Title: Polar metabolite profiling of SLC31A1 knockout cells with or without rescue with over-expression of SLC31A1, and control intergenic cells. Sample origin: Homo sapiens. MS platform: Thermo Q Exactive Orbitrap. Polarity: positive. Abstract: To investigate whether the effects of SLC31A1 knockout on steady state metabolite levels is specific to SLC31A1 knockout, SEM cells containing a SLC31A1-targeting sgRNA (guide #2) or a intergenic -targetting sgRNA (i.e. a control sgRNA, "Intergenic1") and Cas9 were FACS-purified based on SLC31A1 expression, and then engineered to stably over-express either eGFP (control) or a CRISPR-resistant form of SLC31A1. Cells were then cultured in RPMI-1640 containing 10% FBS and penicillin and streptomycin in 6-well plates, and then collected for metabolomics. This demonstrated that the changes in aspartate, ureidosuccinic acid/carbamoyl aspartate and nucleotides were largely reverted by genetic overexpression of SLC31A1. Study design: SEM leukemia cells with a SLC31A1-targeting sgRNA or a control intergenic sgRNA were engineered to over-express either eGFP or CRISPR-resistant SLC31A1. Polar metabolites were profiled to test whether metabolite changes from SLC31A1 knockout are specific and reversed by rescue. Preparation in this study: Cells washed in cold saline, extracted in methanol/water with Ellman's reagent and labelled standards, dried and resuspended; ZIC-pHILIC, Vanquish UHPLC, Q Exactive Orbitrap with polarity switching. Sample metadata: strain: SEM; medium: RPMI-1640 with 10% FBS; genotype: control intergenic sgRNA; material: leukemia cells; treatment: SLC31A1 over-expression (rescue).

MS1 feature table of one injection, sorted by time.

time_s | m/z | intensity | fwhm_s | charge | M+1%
110 | 800.616 | 3.4e6 | 22 | 1 | 48
110 | 84.620 | 3.4e6 | 22 | - | -
110 | 308.197 | 2.9e6 | 21 | - | -
110 | 862.629 | 2.7e6 | 22 | 1 | 62
110 | 84.619 | 2.5e6 | 24 | - | -
110 | 731.606 | 2.2e6 | 25 | - | -
110 | 692.559 | 2.2e6 | 22 | 1 | 43
110 | 705.528 | 2.2e6 | 21 | - | -
110 | 361.222 | 2.1e6 | 16 | - | -
110 | 434.313 | 2.0e6 | 14 | - | -
110 | 479.323 | 2.0e6 | 14 | - | -
110 | 776.556 | 1.9e6 | 32 | - | -
110 | 409.215 | 1.8e6 | 13 | - | -
110 | 822.636 | 1.8e6 | 21 | - | -
110 | 78.174 | 1.7e6 | 21 | - | -
110 | 369.202 | 1.6e6 | 112 | - | -
110 | 779.578 | 1.5e6 | 22 | 1 | 64
110 | 664.528 | 1.5e6 | 14 | - | -
110 | 721.559 | 1.5e6 | 19 | - | -
110 | 689.559 | 1.4e6 | 21 | - | -
110 | 822.601 | 1.3e6 | 14 | - | -
110 | 354.191 | 8.9e5 | 37 | - | -
110 | 717.592 | 8.6e5 | 14 | - | -
110 | 728.557 | 7.8e5 | 16 | - | -
110 | 78.286 | 7.0e5 | 11 | - | -
112 | 718.539 | 3.7e6 | 22 | 1 | 54
112 | 675.544 | 2.8e6 | 17 | - | -
112 | 322.201 | 2.8e6 | 14 | - | -
112 | 798.634 | 2.5e6 | 22 | - | -
112 | 402.191 | 2.0e6 | 9 | - | -
112 | 442.038 | 1.9e6 | 9 | - | -
112 | 479.261 | 1.9e6 | 13 | - | -
112 | 842.662 | 1.8e6 | 22 | - | -
112 | 415.212 | 1.7e6 | 9 | - | -
112 | 289.139 | 1.7e6 | 13 | - | -
112 | 296.176 | 1.6e6 | 17 | - | -
112 | 87.735 | 1.4e6 | 24 | - | -
112 | 546.366 | 1.4e6 | 13 | - | -
112 | 318.191 | 1.4e6 | 21 | - | -
112 | 530.288 | 1.4e6 | 9 | - | -
112 | 726.541 | 1.3e6 | 24 | - | -
112 | 482.325 | 1.3e6 | 21 | - | -
112 | 78.173 | 1.3e6 | 19 | - | -
112 | 811.669 | 1.2e6 | 19 | - | -
112 | 449.349 | 1.1e6 | 14 | - | -
112 | 305.175 | 1.1e6 | 11 | - | -
112 | 702.541 | 1.0e6 | 16 | - | -
112 | 87.733 | 9.8e5 | 22 | - | -
112 | 284.149 | 7.8e5 | 102 | - | -
112 | 424.233 | 7.8e5 | 33 | - | -
112 | 755.578 | 6.7e5 | 16 | - | -
113 | 470.069 | 3.2e6 | 24 | - | -
113 | 502.041 | 2.0e6 | 17 | - | -
113 | 275.128 | 2.0e6 | 13 | - | -
113 | 327.171 | 2.0e6 | 108 | - | -
113 | 269.138 | 1.9e6 | 21 | - | -
113 | 291.123 | 1.4e6 | 13 | - | -
113 | 405.223 | 1.4e6 | 40 | - | -
113 | 432.238 | 1.3e6 | 16 | - | -
113 | 491.261 | 9.0e5 | 13 | - | -
115 | 522.356 | 3.1e6 | 19 | 1 | 40
115 | 243.183 | 1.9e6 | 9 | - | -
115 | 241.145 | 1.8e6 | 118 | - | -
115 | 302.171 | 1.4e6 | 8 | - | -
115 | 307.154 | 1.4e6 | 9 | - | -
115 | 308.149 | 1.2e6 | 13 | - | -
115 | 331.187 | 9.6e5 | 67 | - | -
115 | 256.133 | 9.3e5 | 6 | - | -
116 | 370.186 | 2.9e6 | 21 | - | -
116 | 388.197 | 2.7e6 | 21 | - | -
116 | 305.139 | 1.7e6 | 13 | - | -
116 | 309.227 | 1.5e6 | 8 | - | -
116 | 243.149 | 1.5e6 | 17 | - | -
116 | 240.123 | 1.1e6 | 14 | - | -
116 | 257.124 | 1.1e6 | 8 | - | -
116 | 144.102 | 1.1e6 | 13 | - | -
116 | 298.151 | 1.1e6 | 8 | - | -
116 | 311.160 | 1.0e6 | 13 | - | -
116 | 186.124 | 9.8e5 | 22 | - | -
116 | 385.197 | 9.5e5 | 8 | - | -
116 | 315.179 | 9.3e5 | 13 | - | -
116 | 387.213 | 8.7e5 | 9 | - | -
116 | 243.134 | 8.4e5 | 16 | - | -
116 | 223.144 | 6.8e5 | 16 | - | -
118 | 418.186 | 2.8e6 | 17 | - | -
118 | 290.171 | 2.3e6 | 13 | - | -
118 | 106.014 | 2.0e6 | 13 | - | -
118 | 162.076 | 1.9e6 | 11 | - | -
118 | 246.145 | 1.7e6 | 8 | - | -
118 | 320.171 | 1.4e6 | 21 | - | -
118 | 318.170 | 1.2e6 | 14 | - | -
118 | 362.205 | 9.8e5 | 16 | - | -
118 | 242.139 | 7.2e5 | 14 | - | -
120 | 239.129 | 2.4e6 | 11 | - | -
120 | 256.191 | 2.1e6 | 13 | - | -
120 | 343.187 | 1.8e6 | 9 | - | -
120 | 192.138 | 1.7e6 | 9 | - | -
120 | 158.154 | 1.5e6 | 14 | - | -
120 | 318.178 | 1.3e6 | 13 | - | -
120 | 373.184 | 1.2e6 | 8 | - | -
